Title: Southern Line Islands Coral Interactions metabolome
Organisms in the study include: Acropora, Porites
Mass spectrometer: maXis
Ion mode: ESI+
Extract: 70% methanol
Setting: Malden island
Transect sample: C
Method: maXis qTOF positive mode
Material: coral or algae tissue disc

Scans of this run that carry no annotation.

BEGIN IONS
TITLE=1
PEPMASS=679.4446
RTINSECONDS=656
226.948 999
200.952 613
677.535 613
216.923 544
359.268 524
609.395 524
607.384 496
150.024 448
551.318 448
226.976 427
364.296 427
490.442 393
370.943 386
677.425 386
609.268 379
511.828 372
608.418 365
124.119 358
186.122 358
419.295 358
438.290 358
366.911 352
405.248 345
111.116 331
296.126 331
447.910 331
223.096 324
224.072 317
END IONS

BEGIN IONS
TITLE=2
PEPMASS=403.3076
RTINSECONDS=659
401.203 999
317.201 827
331.204 737
401.303 717
401.258 696
345.239 656
345.184 646
401.273 646
261.142 595
273.158 585
271.716 545
277.110 525
207.139 515
211.094 515
289.133 515
291.113 515
387.289 515
341.219 495
132.987 484
357.196 484
191.064 474
195.177 464
303.158 464
343.299 464
151.081 454
346.248 454
388.171 454
315.080 444
END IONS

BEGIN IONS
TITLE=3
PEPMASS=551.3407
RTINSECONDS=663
549.354 999
254.279 666
548.599 618
256.263 551
549.270 496
549.574 483
185.922 462
548.375 455
549.419 449
226.949 415
548.349 415
549.248 401
549.449 394
522.565 381
549.815 381
123.048 374
521.582 367
461.376 360
534.570 360
273.169 354
277.154 354
266.145 340
548.409 340
175.132 333
403.199 319
488.329 319
257.258 313
295.151 313
END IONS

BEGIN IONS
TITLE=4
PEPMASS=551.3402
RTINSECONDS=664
256.270 999
549.355 911
548.346 752
251.129 734
534.563 601
548.571 601
548.612 601
488.368 583
519.843 583
515.283 513
549.517 513
147.084 495
339.287 495
59.003 477
130.158 460
355.213 460
169.124 451
309.239 442
430.935 442
481.263 442
273.695 433
345.323 433
446.386 433
283.127 424
304.115 424
365.162 424
483.192 416
549.592 416
END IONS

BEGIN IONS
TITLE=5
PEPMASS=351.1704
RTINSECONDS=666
349.182 999
198.997 483
277.200 442
253.103 434
161.131 401
108.057 393
321.125 393
253.182 385
193.078 377
231.047 377
305.143 377
139.075 369
210.921 369
239.128 360
291.150 352
179.100 344
293.135 344
295.151 344
159.114 336
207.094 336
220.133 328
178.084 311
221.079 311
235.134 311
249.213 311
292.163 311
293.174 311
212.209 303
END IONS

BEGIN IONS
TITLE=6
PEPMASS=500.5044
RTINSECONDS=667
158.963 999
226.950 771
497.576 484
497.547 336
498.550 230
457.279 195
485.399 184
486.408 176
497.821 176
498.514 162
283.153 157
263.085 149
309.130 149
443.350 149
498.564 146
90.980 144
208.057 144
233.142 141
476.990 138
214.016 135
319.266 133
288.318 130
121.063 127
443.125 127
460.427 127
498.457 127
109.066 125
325.161 125
END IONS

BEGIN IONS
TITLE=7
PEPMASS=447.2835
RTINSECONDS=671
445.364 999
445.331 888
445.245 646
445.282 627
389.217 548
389.304 509
319.154 503
429.301 411
277.720 366
198.013 359
387.251 339
347.266 333
307.150 327
341.208 327
389.255 327
195.097 320
245.043 320
255.133 320
96.016 313
121.106 313
132.984 313
142.944 313
158.970 313
191.141 313
237.141 313
363.229 313
369.194 313
113.061 307
END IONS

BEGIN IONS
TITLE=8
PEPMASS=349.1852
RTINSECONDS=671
349.186 999
347.200 672
287.153 538
211.089 480
109.093 461
186.185 461
289.161 451
307.254 432
347.154 413
123.043 403
193.078 403
210.075 394
221.112 375
247.122 375
293.132 365
186.131 355
292.238 355
210.095 346
251.096 346
259.129 346
151.066 336
275.152 336
306.243 336
320.160 336
165.059 327
289.214 327
232.216 317
272.166 317
END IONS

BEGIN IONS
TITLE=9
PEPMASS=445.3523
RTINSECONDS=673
443.312 999
443.232 868
128.953 627
359.302 503
177.057 474
236.127 467
106.957 459
123.083 437
399.233 423
188.990 394
315.341 386
102.012 379
317.196 379
175.037 372
304.764 372
178.995 365
192.155 365
247.147 365
137.094 357
235.130 357
278.148 357
158.966 350
337.764 350
387.216 350
229.127 343
311.139 343
378.283 343
107.971 335
END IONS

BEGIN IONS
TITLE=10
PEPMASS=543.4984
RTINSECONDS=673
541.449 999
541.417 941
235.134 855
541.495 758
275.083 711
135.005 624
442.492 586
259.169 567
541.366 567
432.215 547
401.275 528
134.040 500
541.557 500
541.424 490
277.180 480
239.143 471
247.131 471
219.135 461
279.154 461
304.237 461
162.116 451
319.152 451
349.195 451
303.160 442
460.828 442
129.052 432
290.088 432
309.134 432
END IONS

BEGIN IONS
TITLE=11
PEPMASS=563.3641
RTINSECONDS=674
226.951 999
561.310 227
561.362 219
158.965 156
284.292 136
561.448 136
560.494 131
277.173 120
560.434 114
288.926 106
362.925 106
561.501 99
307.156 98
391.314 97
525.347 90
291.158 87
389.241 87
561.408 80
443.379 78
463.382 78
282.313 76
192.143 75
254.145 72
446.360 72
526.858 72
549.622 72
560.561 72
291.221 71
END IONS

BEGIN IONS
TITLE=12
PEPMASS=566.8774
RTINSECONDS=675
226.951 999
158.963 290
563.378 226
464.512 165
564.380 163
284.293 158
465.516 114
565.351 109
285.300 101
265.181 98
564.604 87
504.237 84
361.213 80
533.366 77
447.311 74
153.097 71
521.574 71
563.876 67
252.270 66
546.863 66
564.320 66
473.107 64
511.569 64
123.070 63
282.316 63
226.839 62
373.319 62
104.897 60
END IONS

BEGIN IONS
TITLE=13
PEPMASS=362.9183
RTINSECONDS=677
361.271 999
158.963 575
361.229 434
226.950 156
293.170 146
233.113 143
205.082 137
303.152 127
295.109 100
160.970 94
137.062 92
191.070 91
233.166 89
305.204 86
345.162 86
213.984 82
221.109 81
285.082 79
325.161 77
207.134 76
252.865 76
125.108 74
250.913 74
252.995 74
90.974 72
123.112 72
193.079 72
205.125 72
END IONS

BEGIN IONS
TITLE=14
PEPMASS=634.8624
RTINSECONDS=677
226.951 999
158.965 192
227.959 165
362.928 163
335.190 103
631.415 98
633.117 95
208.178 92
633.356 87
284.292 82
258.050 77
631.567 77
221.118 74
532.374 73
133.088 71
291.187 70
137.064 69
293.136 69
117.094 67
598.385 67
111.118 66
205.162 66
294.927 66
179.068 65
466.915 63
164.098 62
285.065 62
294.946 62
END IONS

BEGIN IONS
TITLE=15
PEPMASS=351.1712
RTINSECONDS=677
349.184 999
263.175 598
193.078 548
175.116 529
147.112 500
111.116 460
224.093 450
287.126 450
260.942 441
349.235 441
179.068 431
151.076 421
223.091 421
240.104 421
277.137 401
293.136 401
289.187 392
244.171 382
155.070 372
291.221 372
294.164 362
309.197 362
191.072 353
195.099 353
209.115 353
341.678 353
349.273 353
210.118 333
END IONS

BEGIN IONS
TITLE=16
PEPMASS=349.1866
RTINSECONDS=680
349.187 999
347.201 698
107.094 674
99.043 638
333.163 638
279.152 566
280.130 566
347.266 566
217.046 554
292.146 554
163.149 530
186.128 530
291.197 518
180.108 506
222.027 506
235.098 506
239.097 506
147.088 494
137.132 481
181.082 469
190.058 469
290.142 457
329.154 457
134.031 446
177.124 446
209.014 446
289.177 434
329.768 421
END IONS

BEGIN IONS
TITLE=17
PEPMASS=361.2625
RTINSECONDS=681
158.962 999
359.205 646
301.135 487
191.074 445
153.090 411
236.871 411
257.185 411
121.102 403
345.178 403
275.155 395
275.198 395
346.352 386
104.968 378
347.160 378
175.079 369
277.100 369
205.156 361
271.309 361
97.066 353
121.063 353
259.030 353
172.984 344
190.979 344
295.120 344
226.956 336
227.032 336
294.238 336
301.103 336
END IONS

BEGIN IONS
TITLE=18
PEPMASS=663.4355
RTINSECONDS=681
551.332 999
663.439 903
552.329 871
607.393 710
608.393 651
495.265 536
496.268 463
349.199 390
209.077 376
123.037 330
333.192 321
661.420 316
226.951 307
348.162 289
518.486 284
404.915 261
350.170 257
437.232 257
551.491 257
398.219 247
347.271 243
607.470 243
151.152 229
557.546 229
661.341 229
522.586 225
275.132 220
327.001 220
END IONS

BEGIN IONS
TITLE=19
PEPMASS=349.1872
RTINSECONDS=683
347.188 999
179.071 928
289.148 928
275.165 910
277.176 910
347.060 892
281.214 874
220.219 856
123.044 838
293.163 838
133.962 803
161.058 803
228.236 785
303.192 785
233.081 731
262.143 731
291.167 731
321.214 731
257.127 714
133.892 696
158.966 678
215.130 678
243.139 678
347.246 678
281.137 660
293.124 660
346.044 660
58.913 624
END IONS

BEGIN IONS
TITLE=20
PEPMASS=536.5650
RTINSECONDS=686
254.287 999
286.306 845
282.311 814
284.297 725
534.558 620
534.367 604
239.128 596
351.214 548
293.137 515
515.301 515
161.061 500
283.321 500
495.262 483
237.104 467
373.305 451
275.162 435
193.083 427
405.160 427
125.107 419
518.401 411
243.099 403
287.099 403
181.085 394
325.115 394
339.144 394
111.043 387
300.323 387
494.516 387
END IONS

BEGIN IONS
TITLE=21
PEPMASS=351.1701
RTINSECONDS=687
349.184 999
179.063 331
177.066 312
332.196 306
293.174 293
210.207 281
277.157 281
351.173 281
263.156 275
291.160 275
294.153 275
163.070 262
233.121 262
310.216 262
251.112 256
349.244 256
111.039 250
281.144 250
293.140 250
191.064 244
265.139 244
151.853 237
185.116 237
224.141 237
199.984 231
207.137 231
281.174 231
287.129 231
END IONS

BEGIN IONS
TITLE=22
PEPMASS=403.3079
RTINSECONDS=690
401.294 999
331.205 650
283.260 609
401.193 447
314.144 439
338.166 439
181.084 431
401.238 431
301.220 414
276.156 398
165.051 390
249.182 390
286.131 390
333.203 390
343.221 390
163.070 374
219.139 374
207.176 366
335.219 366
313.203 357
181.065 349
136.115 341
215.089 341
233.181 341
256.158 341
263.156 341
334.275 341
259.118 333
END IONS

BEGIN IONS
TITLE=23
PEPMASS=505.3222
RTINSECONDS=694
503.316 999
503.369 714
503.813 699
458.294 481
333.280 473
278.314 458
227.062 413
337.248 413
353.141 383
165.051 368
373.178 368
178.177 338
393.301 338
414.265 338
443.364 338
438.294 331
471.663 323
237.107 315
426.269 315
485.469 315
284.297 308
359.264 308
415.384 308
366.262 300
406.367 300
429.262 300
502.527 300
235.131 293
END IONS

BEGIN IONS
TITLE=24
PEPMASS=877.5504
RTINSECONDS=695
215.126 999
217.105 338
216.128 214
213.109 111
214.108 76
216.924 64
219.113 63
212.118 59
218.108 47
430.907 47
215.085 46
213.139 42
212.163 36
214.147 34
449.166 34
875.727 33
178.092 32
216.091 32
439.170 32
213.859 31
286.314 31
127.899 31
110.064 30
510.964 30
601.564 30
END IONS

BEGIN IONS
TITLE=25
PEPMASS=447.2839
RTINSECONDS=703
445.365 999
445.333 945
445.269 584
331.242 427
392.855 373
341.222 355
361.263 355
262.159 343
253.160 337
295.123 337
199.137 331
445.180 325
283.053 319
153.059 295
333.316 295
401.255 289
303.321 277
305.178 277
317.221 277
375.245 277
241.055 271
263.161 271
289.129 271
427.242 271
123.042 265
158.959 265
206.195 265
295.153 265
END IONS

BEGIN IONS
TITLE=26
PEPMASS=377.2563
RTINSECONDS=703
193.088 999
375.240 999
261.155 710
310.132 650
237.110 638
321.166 638
291.162 602
315.147 566
317.132 566
317.155 566
193.047 554
320.167 554
241.098 529
241.170 529
292.183 529
319.192 518
205.076 493
251.064 493
308.148 493
111.043 481
219.068 481
309.186 481
178.089 469
317.143 469
374.240 469
183.115 457
209.078 457
249.144 445
END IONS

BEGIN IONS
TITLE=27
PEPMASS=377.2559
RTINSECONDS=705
377.259 999
375.245 972
263.120 781
375.320 736
236.141 572
122.039 563
291.218 536
93.072 509
67.079 490
237.115 436
245.108 418
282.193 418
149.091 409
223.138 409
253.137 409
320.188 400
162.996 390
362.205 390
181.082 381
309.137 381
358.190 381
275.188 372
310.781 372
125.021 363
249.116 363
263.162 363
307.212 363
332.226 363
END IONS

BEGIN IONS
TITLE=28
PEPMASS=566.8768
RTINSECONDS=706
226.951 999
158.964 234
564.381 164
565.376 153
563.375 133
564.612 130
565.345 129
565.362 129
282.314 64
123.038 60
283.316 58
294.940 57
284.297 54
524.536 49
301.220 48
221.117 47
565.279 44
323.151 43
254.283 42
159.969 41
506.569 40
259.094 39
109.101 38
170.215 38
463.296 38
97.062 38
362.929 38
520.582 38
END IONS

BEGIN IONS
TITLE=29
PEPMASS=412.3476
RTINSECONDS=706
255.117 999
189.013 801
351.189 728
137.061 624
299.072 551
159.152 520
367.219 510
123.084 479
280.157 479
322.224 468
238.048 458
267.129 458
158.149 448
270.278 448
298.092 448
221.154 437
331.157 437
371.161 437
283.056 416
297.154 416
301.147 416
410.255 416
137.138 406
247.090 406
339.184 406
353.227 396
109.097 385
175.037 385
END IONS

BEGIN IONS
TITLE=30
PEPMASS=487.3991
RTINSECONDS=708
123.042 999
319.230 999
158.965 960
485.334 879
485.221 853
375.322 786
275.281 746
377.264 746
373.139 733
375.260 733
419.313 733
315.203 706
429.389 706
459.282 706
271.155 693
335.202 693
445.352 693
127.106 680
226.956 680
324.354 680
381.397 680
201.108 666
347.263 666
415.274 666
469.120 666
399.208 653
427.276 653
469.271 653
END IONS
